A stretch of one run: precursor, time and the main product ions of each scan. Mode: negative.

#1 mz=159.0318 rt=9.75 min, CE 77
46.0560 <0.05> 59.0140 <0.19> 61.9885 <0.61> 77.0287 <1.00> 99.9259 <0.12> 114.9498 <0.09> 116.9197 <0.07> 116.9286 <0.29>

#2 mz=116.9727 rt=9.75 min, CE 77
59.0141 <1.00> 74.1406 <0.60> 81.5934 <0.88> 84.8712 <0.69> 103.5369 <0.57> 111.7707 <0.62>

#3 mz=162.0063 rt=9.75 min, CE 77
40.4367 <0.04> 41.1903 <0.04> 41.5440 <0.04> 45.1412 <0.05> 45.9937 <0.05> 46.1264 <0.05> 54.0407 <0.05> 61.9885 <1.00>

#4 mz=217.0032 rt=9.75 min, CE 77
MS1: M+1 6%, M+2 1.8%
59.0139 <1.00> 79.9652 <0.04> 79.9901 <0.03> 174.9928 <0.30> 217.0032 <0.10>

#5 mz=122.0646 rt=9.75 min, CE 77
61.9885 <0.23> 76.0316 <1.00> 94.0297 <0.05> 106.9912 <0.05> 122.0646 <0.19>

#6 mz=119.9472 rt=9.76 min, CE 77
44.9511 <0.07> 45.9935 <0.06> 61.9884 <1.00> 77.9700 <0.09> 119.9478 <0.06>

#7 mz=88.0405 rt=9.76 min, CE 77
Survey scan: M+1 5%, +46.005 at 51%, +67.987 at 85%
72.9246 <0.11> 88.0406 <1.00>

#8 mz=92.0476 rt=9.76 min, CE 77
64.4203 <0.09> 65.0149 <0.22> 82.3482 <0.09> 92.0477 <1.00>

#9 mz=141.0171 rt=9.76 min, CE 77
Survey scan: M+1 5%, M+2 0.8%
59.0140 <1.00>

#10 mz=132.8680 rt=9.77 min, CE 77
55.5502 <0.05> 74.6105 <0.07> 100.2485 <0.05> 132.8682 <1.00>

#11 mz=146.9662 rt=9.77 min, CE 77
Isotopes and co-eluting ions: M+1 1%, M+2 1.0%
45.9936 <0.04> 61.9885 <1.00>

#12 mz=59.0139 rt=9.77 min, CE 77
44.0038 <0.29> 59.0140 <1.00>

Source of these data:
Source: Escherichia coli
Instrument: Thermo Orbitrap Exploris 240
Sample: time: 4 h; material: bacterial cell pellet; dose: 4x MIC; strain: clinical isolate
Project: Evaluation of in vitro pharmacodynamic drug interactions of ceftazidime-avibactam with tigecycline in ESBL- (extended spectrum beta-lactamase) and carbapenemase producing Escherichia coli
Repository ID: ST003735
